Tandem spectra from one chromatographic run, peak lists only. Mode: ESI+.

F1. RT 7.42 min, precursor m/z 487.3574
      m/e intensity
===================
  487.361       999
  485.328       291
  485.358       226
  317.211       188
  185.126        90
  410.285        86
  485.231        76
  231.222        73
  154.087        69
  206.068        68

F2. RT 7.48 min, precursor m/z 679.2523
      m/e intensity
===================
  365.136       999
  337.103       699
  366.140       266
  338.107       163
  365.089       137
  677.452        99
  195.097        82
  337.063        78
  677.487        73
  677.176        48

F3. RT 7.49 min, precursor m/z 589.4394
      m/e intensity
===================
  295.222       999
  277.218       467
  277.192       395
  296.292       350
  587.406       292
  411.364       277
  297.252       248
  279.223       228
  279.198       219
  173.135       209

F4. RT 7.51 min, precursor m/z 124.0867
      m/e intensity
===================
  124.088       999
  107.051       103

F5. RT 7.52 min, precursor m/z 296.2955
      m/e intensity
===================
  296.297       999
  277.215       462
  279.239       149
   95.081       127
  149.130       123
  151.109       119
  189.118       119
  135.116       117
  185.138        98
  128.091        93

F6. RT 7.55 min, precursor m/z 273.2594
      m/e intensity
===================
  273.261       999
  163.147       599
  121.101       283
  177.171       244
  203.180       237
  191.175       223
  106.079       209
  217.197       198
  254.246       177
  271.245       166

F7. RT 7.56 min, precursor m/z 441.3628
      m/e intensity
===================
  423.359       999
  423.305       735
   91.054       475
  298.266       429
  404.303       366
  424.372       355
  424.354       345
  422.352       341
  109.097       324
  167.148       320

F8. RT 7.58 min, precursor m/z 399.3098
      m/e intensity
===================
  380.308       999
  143.073       864
  381.320       770
   95.091       635
  397.295       626
  357.271       500
  303.210       440
  321.305       440
  185.095       432
  217.104       432

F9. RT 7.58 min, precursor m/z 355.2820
      m/e intensity
===================
  355.279       999
  331.307       159
   95.089       108
  245.222        72
  109.103        65
  331.262        64
  339.249        64
  107.082        58
  260.214        57
  125.134        52

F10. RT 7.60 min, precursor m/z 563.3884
      m/e intensity
===================
  563.388       999
  207.135       629
  561.385       497
  251.126       492
  298.139       462
  267.157       347
  207.099       340
  165.090       310
  561.320       222
  281.134       162

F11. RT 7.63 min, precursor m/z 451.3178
      m/e intensity
===================
  449.336       999
  451.316       828
  448.342       222
  435.344       169
  435.325       150
  303.234       131
  432.348       128
  433.336       127
  293.205       121
  363.342       110

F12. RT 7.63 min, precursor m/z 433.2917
      m/e intensity
===================
  303.228       999
  283.266       316
  153.053       225
  304.211       225
  166.086       135
  431.272       134
  431.308       120
  303.154        95
  417.316        95
  241.180        86

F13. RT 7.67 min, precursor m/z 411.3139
      m/e intensity
===================
  411.309       999
  409.266       301
   95.080       168
  255.179       142
  352.312       129
  149.132       126
  159.112       126
  355.325       126
  380.307       120
  196.101       116

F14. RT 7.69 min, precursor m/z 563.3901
      m/e intensity
===================
  207.136       999
  563.394       892
  298.139       401
  267.156       377
  251.126       275
  207.101       257
  165.088       167
  266.152       158
  249.142       153
  124.048       132

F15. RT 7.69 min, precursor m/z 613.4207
      m/e intensity
===================
  611.421       999
  317.175       724
  295.223       563
  277.211       531
  427.358       509
  279.229       445
  281.249       398
  593.399       389
  317.213       329
  299.271       313

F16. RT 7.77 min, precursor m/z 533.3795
      m/e intensity
===================
  533.378       999
  531.368       234
  531.311        67
  225.076        34
  495.346        28
  317.202        27
  179.094        24
  322.243        23
  337.109        23
  335.229        22

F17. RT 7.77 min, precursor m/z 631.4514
      m/e intensity
===================
  631.448       999
  629.432       703
  335.214       217
  319.224       199
  247.129        60
  317.210        55
  320.232        46
  195.101        46
  251.122        43
  337.102        43

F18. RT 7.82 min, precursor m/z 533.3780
      m/e intensity
===================
  531.358       999
  531.392       976
  533.373       878
  265.142       143
  530.350       138
  160.108       123
  167.078       115
  178.084       110
  323.254       110
  221.115       108

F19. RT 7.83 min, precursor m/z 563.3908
      m/e intensity
===================
  207.133       999
  563.392       976
  265.251       645
  207.103       557
  298.137       405
  267.155       403
  561.403       326
  561.364       296
  283.266       286
  251.124       215

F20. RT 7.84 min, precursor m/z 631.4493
      m/e intensity
===================
  631.443       999
  629.433       260
  319.218       233
  335.215       159
  337.104       137
  333.199        88
  628.439        77
  337.232        51
  315.200        44
  317.178        43

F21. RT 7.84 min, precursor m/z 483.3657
      m/e intensity
===================
  173.120       999
  481.359       946
  483.366       553
  481.320       500
   95.086       452
  465.325       357
  265.252       299
  265.230       260
  201.092       234
  209.119       234

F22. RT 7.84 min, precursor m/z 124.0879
      m/e intensity
===================
  124.090       999
  107.056        74

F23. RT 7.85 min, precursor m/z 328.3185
      m/e intensity
===================
  328.317       999
  326.207       137
  310.310        92
  213.178        82
  267.267        77
  181.192        74
  227.140        70
  254.018        70
  121.105        69
  111.121        64

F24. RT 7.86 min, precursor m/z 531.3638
      m/e intensity
===================
  531.367       999
  529.344        96
  529.379        92
  247.135        70
  227.133        67
  245.146        61
  251.127        52
  319.237        48
  246.143        46
  228.136        45

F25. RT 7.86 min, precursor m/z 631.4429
      m/e intensity
===================
  631.442       999
  629.438       503
  335.219       198
  319.233       173
  425.328       159
  337.105       156
  321.240       121
  351.214       110
  628.437       106
  171.091        99

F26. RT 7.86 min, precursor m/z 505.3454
      m/e intensity
===================
  503.348       999
  465.454       849
  463.305       839
  489.447       739
  163.097       649
  355.154       649
  191.153       620
  207.075       589
  285.268       559
  229.123       540

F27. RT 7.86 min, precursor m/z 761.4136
      m/e intensity
===================
  337.103       999
  303.230       833
  447.308       558
  449.331       348
  338.114       184
  304.238       182
  448.318       162
  759.503       138
  447.257       134
  303.136       122

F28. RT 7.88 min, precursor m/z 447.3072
      m/e intensity
===================
  303.230       999
  447.309       313
  304.237       215
  445.346       188
  167.070       187
  304.201       113
  445.236       110
  445.208        87
  445.302        79
  169.112        61

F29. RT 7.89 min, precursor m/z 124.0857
      m/e intensity
===================
  124.085       999
  123.086       137
  124.258        34

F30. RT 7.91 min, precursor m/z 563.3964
      m/e intensity
===================
  563.395       999
  267.160       534
  207.131       497
  561.410       447
  251.124       378
  207.098       301
  265.254       281
  298.140       273
  251.201       233
  265.153       223

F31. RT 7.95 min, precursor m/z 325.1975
      m/e intensity
===================
  325.195       999
  269.141       142
  323.171       106
  266.251        98
  307.269        93
  198.184        78
  195.132        72
  121.101        71
  309.191        71
  213.182        64

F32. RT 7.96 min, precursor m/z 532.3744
      m/e intensity
===================
  529.407       999
  530.403       446
  219.096       157
  234.065        96
  376.226        93
  189.101        87
  175.115        83
  331.157        82
  207.058        81
  277.142        80

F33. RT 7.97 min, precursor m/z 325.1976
      m/e intensity
===================
  325.197       999
  323.227       110
  323.272        98
  169.123        79
  140.111        73
  265.248        71
  111.123        64
  283.266        62
   97.099        57
  183.173        57

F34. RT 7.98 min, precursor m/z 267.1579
      m/e intensity
===================
  265.247       999
  101.021       322
  248.227       280
  182.166       234
  231.134       234
   98.102       209
  127.068       196
  249.139       196
  166.119       175
  265.126       167

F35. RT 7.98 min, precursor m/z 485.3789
      m/e intensity
===================
  485.379       999
  483.346       129
  467.389       110
  184.143        77
   99.084        72
  209.116        71
  298.230        69
  137.127        63
  277.219        63
  482.385        62

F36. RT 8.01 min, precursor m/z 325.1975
      m/e intensity
===================
  325.199       999
  265.245       137
  247.239        65
  185.159        62
  135.114        57
  283.258        48
  323.170        44
  167.099        42
  171.137        42
  240.237        38

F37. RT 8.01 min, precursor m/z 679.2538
      m/e intensity
===================
  365.134       999
  337.105       649
  366.140       243
  338.100       123
  338.067        53
  677.494        50
  677.422        45
  363.306        40
  676.444        38
  157.124        31

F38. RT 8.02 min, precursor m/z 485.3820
      m/e intensity
===================
  483.345       999
  483.283       778
  189.105       523
  296.270       463
  313.297       463
  125.136       456
  170.985       429
  466.197       382
  163.091       375
  209.064       362

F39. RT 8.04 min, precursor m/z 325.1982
      m/e intensity
===================
  325.198       999
  247.242        75
  265.252        74
  288.169        64
  265.240        62
  171.137        50
   97.105        47
  298.233        45
  282.154        44
  323.213        44

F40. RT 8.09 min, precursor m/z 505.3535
      m/e intensity
===================
  505.347       999
  503.350       113
  461.330        90
  319.224        78
  211.123        72
  233.080        66
  482.388        66
  139.120        65
  163.051        62
  258.210        60

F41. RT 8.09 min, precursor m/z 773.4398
      m/e intensity
===================
  459.323       999
  337.104       284
  460.321       182
  773.446        82
  338.108        73
  461.322        54
  771.474        39
  461.229        30
  463.347        30
  771.556        28

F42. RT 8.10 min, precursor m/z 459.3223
      m/e intensity
===================
  459.324       999
  457.362       139
  439.362       125
  243.212        58
  440.380        46
  441.339        44
  411.363        44
  217.125        38
  236.203        33
  219.204        30

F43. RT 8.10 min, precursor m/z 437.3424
      m/e intensity
===================
  435.327       999
  435.301       978
  203.134       647
  189.134       632
  215.181       604
  233.177       597
  159.104       518
  209.132       510
  421.321       489
  419.330       482

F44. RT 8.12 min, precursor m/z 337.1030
      m/e intensity
===================
  337.104       999
  170.141        16
  184.175        15
  121.106        11
  335.167        10
  199.153        10
  156.138        10
  153.112         9
  123.093         8
  233.225         8

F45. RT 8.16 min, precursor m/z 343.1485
      m/e intensity
===================
  163.074       999
  105.039       275
  341.300       126
  164.073       112
  214.200       108
  221.124       101
  165.085        97
  239.120        91
  121.106        89
  281.248        83

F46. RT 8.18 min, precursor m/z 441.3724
      m/e intensity
===================
  439.362       999
  219.171       906
  121.103       596
  207.164       573
  111.112       565
  235.161       542
  123.075       496
  109.100       480
  284.211       480
  141.073       472

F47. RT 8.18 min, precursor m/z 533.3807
      m/e intensity
===================
  533.382       999
  531.380       367
  531.281        91
  180.107        88
  170.166        75
  339.247        75
  277.140        73
  234.209        70
  441.362        70
  334.188        66

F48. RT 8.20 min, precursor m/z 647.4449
      m/e intensity
===================
  337.106       999
  291.190       719
  647.442       659
  645.471       306
  326.338       272
  645.438       205
  351.217       197
  382.200       195
  249.141       186
  335.173       157

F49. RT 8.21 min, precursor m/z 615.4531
      m/e intensity
===================
  615.460       999
  613.443       420
  612.427       187
  319.221       174
  321.243       129
  318.210       107
  317.211       102
  321.208       101
  261.112        91
  261.130        82

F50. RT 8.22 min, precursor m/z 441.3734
      m/e intensity
===================
  439.324       999
  137.133       473
  123.119       444
  203.177       412
  346.278       396
  205.145       338
  345.287       330
  199.128       314
  183.101       306
   85.065       302

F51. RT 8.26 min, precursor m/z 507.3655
      m/e intensity
===================
  507.364       999
  505.345       134
  505.310       106
  213.150        66
  504.372        50
  251.129        39
  491.435        37
   89.062        37
  492.387        37
  107.082        35

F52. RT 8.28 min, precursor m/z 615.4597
      m/e intensity
===================
  615.464       999
  613.453       587
  613.424       421
  317.207       201
  321.241       133
  335.211        73
  612.450        71
  333.197        60
  291.167        59
  233.082        50

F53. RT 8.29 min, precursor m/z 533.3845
      m/e intensity
===================
  533.377       999
  531.375        95
  251.125        92
  195.104        77
  339.296        45
  239.166        43
  317.137        39
  252.155        37
  183.177        36
  393.120        33

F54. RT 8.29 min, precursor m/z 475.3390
      m/e intensity
===================
  303.227       999
  475.341       590
  473.337       434
  361.272       231
  197.081       228
  185.127       222
  303.184       206
  388.063       203
  177.127       181
  198.144       181

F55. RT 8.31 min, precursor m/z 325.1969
      m/e intensity
===================
  325.199       999
  256.249        63
  256.218        52
  171.128        47
  206.128        47
  172.978        46
   85.103        42
  323.232        42
  155.077        41
  111.119        39

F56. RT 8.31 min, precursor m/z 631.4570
      m/e intensity
===================
  631.455       999
  629.437       315
  263.117       216
  221.125       172
  317.216       141
  335.241       118
  221.109       115
  249.108       113
  335.210        96
  366.213        95

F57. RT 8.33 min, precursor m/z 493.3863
      m/e intensity
===================
  491.368       999
  235.129       746
  491.334       689
  490.371       352
   95.081       307
  281.122       254
  109.100       242
  247.243       235
  429.342       216
  123.115       197

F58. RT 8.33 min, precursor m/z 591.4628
      m/e intensity
===================
  591.460       999
  589.434       491
  295.227       292
  277.223       214
  335.223       207
  588.417       207
  279.229       179
  295.200       179
  293.208       170
  135.114       157

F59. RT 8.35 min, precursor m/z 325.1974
      m/e intensity
===================
  325.197       999
  284.290        64
  195.187        56
  149.133        50
  266.248        50
  189.154        48
  155.163        44
   95.087        40
  241.220        40
  175.125        36

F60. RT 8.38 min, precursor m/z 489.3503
      m/e intensity
===================
  233.111       999
  489.344       907
  487.361       492
  235.136       250
  487.417       193
  245.131       184
  235.112       151
  233.186       148
  235.073       144
  234.123       141

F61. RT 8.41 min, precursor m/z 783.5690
      m/e intensity
===================
  393.295       999
  413.263       521
  394.295       217
  414.271       101
  395.295        47
  469.372        32
  301.127        31
  233.178        28
  417.296        27
  415.266        27

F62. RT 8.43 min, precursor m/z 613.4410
      m/e intensity
===================
  613.442       999
  319.223       548
  335.214       182
  317.220        89
  297.238        77
  277.215        70
  295.219        65
  611.397        63
  121.100        57
  319.175        50

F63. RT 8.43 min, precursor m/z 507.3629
      m/e intensity
===================
  507.361       999
  505.397       285
  227.129       205
  213.124       161
  195.093       138
  491.359       123
  178.116       116
  209.081       114
  505.437       111
  337.259       107

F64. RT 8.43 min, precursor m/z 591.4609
      m/e intensity
===================
  589.399       999
  335.216       329
  277.215       300
  297.239       272
  295.221       237
  278.218       160
  241.195       146
  189.113       142
  139.109       132
  306.199       128

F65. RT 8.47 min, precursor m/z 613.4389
      m/e intensity
===================
  613.439       999
  319.225       705
  335.221       243
  295.210       163
  317.207       109
  277.217        98
  333.201        83
  320.231        82
  321.235        62
  183.135        62

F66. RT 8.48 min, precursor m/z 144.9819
      m/e intensity
===================
  144.986       999
  121.966       932
  103.954       327
  123.934       215
  121.927       160

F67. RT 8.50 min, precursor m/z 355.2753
      m/e intensity
===================
  353.270       999
   97.082       810
  165.170       781
  353.375       666
  149.134       622
  222.054       608
  153.164       564
  353.315       521
  209.125       478
  320.167       347

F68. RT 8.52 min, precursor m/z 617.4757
      m/e intensity
===================
  615.459       999
  617.470       795
  319.221       356
  335.217       112
  615.363       104
  321.241        69
  334.181        60
  249.113        58
  428.366        52
  614.444        49

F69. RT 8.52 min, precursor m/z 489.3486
      m/e intensity
===================
  487.344       999
  465.348       377
  235.131       372
  450.334       353
  266.066       316
  315.290       278
  253.182       269
  195.108       264
  447.315       264
  184.035       259

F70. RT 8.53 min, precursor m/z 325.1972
      m/e intensity
===================
  325.195       999
  323.174       147
  269.128        96
  209.056        91
  153.114        79
  269.097        76
  164.140        66
  211.171        65
  323.280        59
  209.187        57

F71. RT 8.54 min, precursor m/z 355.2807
      m/e intensity
===================
  355.281       999
  353.220       127
  171.159       121
  170.154       109
   98.063        92
  143.103        83
  193.081        83
  353.047        74
  317.211        72
  353.372        71

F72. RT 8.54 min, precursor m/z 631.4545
      m/e intensity
===================
  631.457       999
  629.423       625
  615.484       587
  223.099       535
  263.117       492
  319.221       471
  335.213       395
  629.469       377
  275.196       332
  337.107       328

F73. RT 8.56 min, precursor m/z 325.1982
      m/e intensity
===================
  325.194       999
  323.193       115
  256.274       102
  193.166        70
  172.164        63
  309.324        56
  288.081        52
  323.161        51
  167.985        46
   95.932        38

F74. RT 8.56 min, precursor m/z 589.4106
      m/e intensity
===================
  589.404       999
  587.446       401
  279.227       260
  587.316       194
  587.397       189
  163.148       159
  295.229       155
  333.203       146
  445.343       124
  333.181       118

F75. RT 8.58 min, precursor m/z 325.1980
      m/e intensity
===================
  325.197       999
  109.091        88
  229.086        78
  256.251        75
  154.105        64
  323.185        55
  169.165        54
  308.201        54
  174.986        48
  283.250        48

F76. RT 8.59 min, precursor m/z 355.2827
      m/e intensity
===================
  355.287       999
  353.279       171
  335.241        84
  253.238        70
  209.182        69
  279.175        65
  353.355        64
  191.145        60
  212.068        29
  179.149        27

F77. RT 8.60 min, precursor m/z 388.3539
      m/e intensity
===================
  388.352       999
  160.123       242
  105.068       232
  203.183       219
  180.183       196
  215.153       196
  187.150       193
  284.270       173
  386.188       170
  328.077       157

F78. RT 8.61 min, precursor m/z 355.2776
      m/e intensity
===================
  246.242       999
  336.178       957
  353.361       915
  353.205       858
  222.054       830
  223.054       746
  199.145       732
  353.272       690
  255.047       619
  311.288       605

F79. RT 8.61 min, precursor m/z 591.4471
      m/e intensity
===================
  589.406       999
  589.446       671
  295.230       435
  335.219       374
  195.100       362
  279.215       191
  277.221       189
  336.210       185
  588.441       164
  131.088       151

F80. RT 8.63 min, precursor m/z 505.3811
      m/e intensity
===================
  505.382       999
  503.368       417
  327.178       154
  267.157       152
  357.250       152
  223.086       150
  195.127       136
  261.112       129
  213.152       124
  417.334       124

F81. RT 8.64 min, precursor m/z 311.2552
      m/e intensity
===================
  187.143       999
  292.312       931
  266.171       914
  184.174       898
  109.063       880
  145.115       847
  309.131       847
  275.205       745
  193.117       593
  276.158       576

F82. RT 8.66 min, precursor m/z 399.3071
      m/e intensity
===================
  399.303       999
  189.118       120
  228.146       120
  397.303       112
  213.163        96
  321.651        88
  211.189        85
  139.102        79
  379.222        75
  383.961        75

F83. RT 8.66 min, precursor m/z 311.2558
      m/e intensity
===================
  311.260       999
  309.169       323
  293.210       212
  298.146       200
  143.109       186
  209.130       172
  170.100       149
  195.142       149
  133.099       135
  211.166       115

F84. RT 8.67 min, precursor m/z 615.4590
      m/e intensity
===================
  615.458       999
  613.470       344
  319.225       246
  195.101       244
  335.229       201
  613.395       145
  317.220       133
  321.277        91
  320.237        88
  321.227        80

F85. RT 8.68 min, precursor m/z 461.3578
      m/e intensity
===================
  459.351       999
  159.112       654
  252.112       618
  236.207       600
  261.097       545
  459.278       536
  125.061       518
  207.135       518
  458.351       500
  164.962       490

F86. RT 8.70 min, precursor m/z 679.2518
      m/e intensity
===================
  365.135       999
  337.105       356
  366.131       206
  338.100       102
  367.146        90
  677.458        58
  354.382        33
  365.062        31
  676.380        28
  337.012        27

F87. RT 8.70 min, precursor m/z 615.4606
      m/e intensity
===================
  615.460       999
  321.238       188
  613.458       162
  335.217       135
  195.094       120
  335.190       113
  317.205        87
  612.436        72
  322.234        70
  320.223        69

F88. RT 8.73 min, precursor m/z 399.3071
      m/e intensity
===================
  399.304       999
  345.113        90
  381.348        84
  239.234        75
  397.339        67
  227.144        65
  269.189        63
  213.093        62
  356.376        54
  380.290        54

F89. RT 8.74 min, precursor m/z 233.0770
      m/e intensity
===================
  233.075       999
  233.133       101
  233.010        48

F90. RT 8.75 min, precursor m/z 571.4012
      m/e intensity
===================
  317.171       999
  571.396       928
  569.425       573
  569.455       347
  293.217       314
  291.195       255
  568.453       228
  569.382       216
  161.130       214
  295.170       202

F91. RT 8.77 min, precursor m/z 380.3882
      m/e intensity
===================
  380.383       999
   88.089        97
  169.092        94
  114.098        89
  226.217        86
  185.128        81
  282.209        81
  121.103        78
  203.177        75
  123.086        71

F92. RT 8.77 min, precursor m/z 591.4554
      m/e intensity
===================
  591.450       999
  589.440       715
  588.438       423
  297.279       339
  335.227       287
  365.139       266
  589.369       266
  207.137       258
  274.178       249
  335.180       246

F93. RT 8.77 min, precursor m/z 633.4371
      m/e intensity
===================
  631.461       999
  333.197       974
  247.135       666
  337.283       666
  279.300       641
  124.111       608
  340.289       583
  522.383       566
  630.426       566
  282.181       558

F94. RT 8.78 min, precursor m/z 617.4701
      m/e intensity
===================
  617.476       999
  335.216       396
  615.453       341
  235.129        93
  319.230        86
  195.100        78
  336.217        63
  246.195        56
  614.484        54
  165.089        52

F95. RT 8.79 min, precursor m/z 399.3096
      m/e intensity
===================
  214.160       999
  199.125       891
  137.075       876
  293.210       707
  339.322       692
  255.234       615
  127.049       538
  397.344       522
  241.208       446

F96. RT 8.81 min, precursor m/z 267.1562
      m/e intensity
===================
  249.207       999
  249.158       571

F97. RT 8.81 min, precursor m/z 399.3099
      m/e intensity
===================
  399.308       999
  325.296        86
  366.301        86
  215.099        72
  197.188        71
  295.226        70
  397.275        68
  217.212        65
  343.304        62
  319.312        51

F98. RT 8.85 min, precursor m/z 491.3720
      m/e intensity
===================
  491.366       999
  213.131        55
  251.133        45
   97.103        43
  489.398        40
  321.281        30
  324.076        30
  182.109        29
  359.278        29
  174.120        27

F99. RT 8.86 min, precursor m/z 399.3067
      m/e intensity
===================
  399.312       999
  309.314       234
  179.171       184
  123.115       155
  397.367       127
  199.038       103
  243.209        96
   97.089        82
  258.179        75
  180.160        73

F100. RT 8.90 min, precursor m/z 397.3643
      m/e intensity
===================
  309.309       999
  310.319       331
  109.102       221
  197.182       177
  138.136       125
  137.126       105
  133.105        98
  291.314        89
  186.170        84
  183.184        82

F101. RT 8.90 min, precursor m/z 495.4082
      m/e intensity
===================
  323.287       999
  213.144       985
  493.379       287
  495.405       168
   95.092       123
  366.113       116
  266.241       115
  214.153       104
  324.290       104
   99.009       103

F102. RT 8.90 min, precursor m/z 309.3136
      m/e intensity
===================
  309.311       999
   97.099       864
  110.085       284
  183.173       284
  137.126       275
  227.232       275
   83.089       249
  142.123       227
  151.146       227
  171.181       218

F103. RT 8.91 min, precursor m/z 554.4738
      m/e intensity
===================
  240.195       999
  213.145       627
  323.295       562
  554.477       511
  298.232       498
  253.220       391
  297.280       310
   97.093       298
  458.320       252
  192.150       230

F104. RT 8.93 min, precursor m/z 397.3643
      m/e intensity
===================
  309.316       999
  395.329       383
  299.172       299
  313.284       275
  379.327       275
  261.101       271
  311.328       261
  185.118       247
  215.153       247
  289.265       233

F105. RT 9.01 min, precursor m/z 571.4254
      m/e intensity
===================
  571.429       999
  317.200       228
  315.121       204
  569.494       186
   86.096       173
  318.204       169
  568.487       159
  293.205       155
  315.157       149
   93.067       139

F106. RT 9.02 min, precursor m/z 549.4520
      m/e intensity
===================
  547.433       999
  333.289       433
  547.389       394
  295.226       354
  546.426       351
   97.065       324
  337.079       271
  250.179       261
  290.159       235
  212.169       232

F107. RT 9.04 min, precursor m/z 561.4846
      m/e intensity
===================
  247.117       999
  221.124       790
  279.236       739
  449.371       697
  543.478       689
  461.400       647
  308.269       638
  417.383       621
  333.210       605
  337.109       596

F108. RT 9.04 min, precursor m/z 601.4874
      m/e intensity
===================
  599.467       999
  321.236       648
  319.223       523
  365.126       482
  599.516       394
  261.102       307
  317.210       289
  411.358       257
  318.226       239
  366.132       225

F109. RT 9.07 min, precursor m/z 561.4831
      m/e intensity
===================
  561.486       999
  559.396       245
  447.349       232
  177.122       171
  431.292       165
  559.132       163
  247.135       159
  307.246       151
  119.086       143
  261.216       141

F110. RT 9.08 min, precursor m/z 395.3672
      m/e intensity
===================
  337.096       999
  255.220       982
  333.301       640
  137.135       606
   95.088       572
  133.103       538
  207.125       495
  163.116       478
   99.044       470
  228.145       461

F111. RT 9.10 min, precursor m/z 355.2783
      m/e intensity
===================
  355.281       999
  353.262       131
  222.043        88
  353.293        77
   95.088        75
  301.051        70
  353.362        59
  336.330        40
  268.988        32

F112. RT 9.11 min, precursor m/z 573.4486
      m/e intensity
===================
  573.442       999
  365.141       155
  319.184       153
  291.198       130
  231.062       122
  337.102       116
  261.116       111
  336.184       110
  339.297       105
  338.104        97

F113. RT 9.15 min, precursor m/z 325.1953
      m/e intensity
===================
  325.200       999
  239.233        52
  136.992        49
  323.161        48
  289.256        32
  278.118        29
  323.296        17

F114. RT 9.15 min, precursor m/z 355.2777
      m/e intensity
===================
  353.358       999

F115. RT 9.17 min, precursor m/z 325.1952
      m/e intensity
===================
  325.200       999
  239.236        96
  163.087        85
  241.158        81
  263.151        75
  323.193        69
  241.110        64
  293.133        64
  198.079        59
  308.345        43

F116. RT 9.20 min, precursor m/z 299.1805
      m/e intensity
===================
  299.184       999
  279.240       365
  183.138       290
  123.123       204
  182.118       197
  280.235       186
  253.174       172
  297.298       147
  170.093       136
  297.153       132

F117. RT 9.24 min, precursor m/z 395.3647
      m/e intensity
===================
  215.163       999
   99.116       900
  175.060       900
  122.112       752
  337.099       690
  205.197       666
   99.043       653
  111.104       653
  193.195       629
  313.294       629

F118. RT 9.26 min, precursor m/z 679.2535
      m/e intensity
===================
  365.134       999
  337.100       380
  366.145       193
  677.520        68
  338.110        55
  339.108        34
  367.133        31
  397.292        22
  677.436        20
  211.128        20

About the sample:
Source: Homo sapiens
Acquired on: maXis
Method: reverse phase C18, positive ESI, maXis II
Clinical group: deceased
Extract: 80% methanol
Material: skin swab
Treatment: decomposition of donor body outdoors
Project: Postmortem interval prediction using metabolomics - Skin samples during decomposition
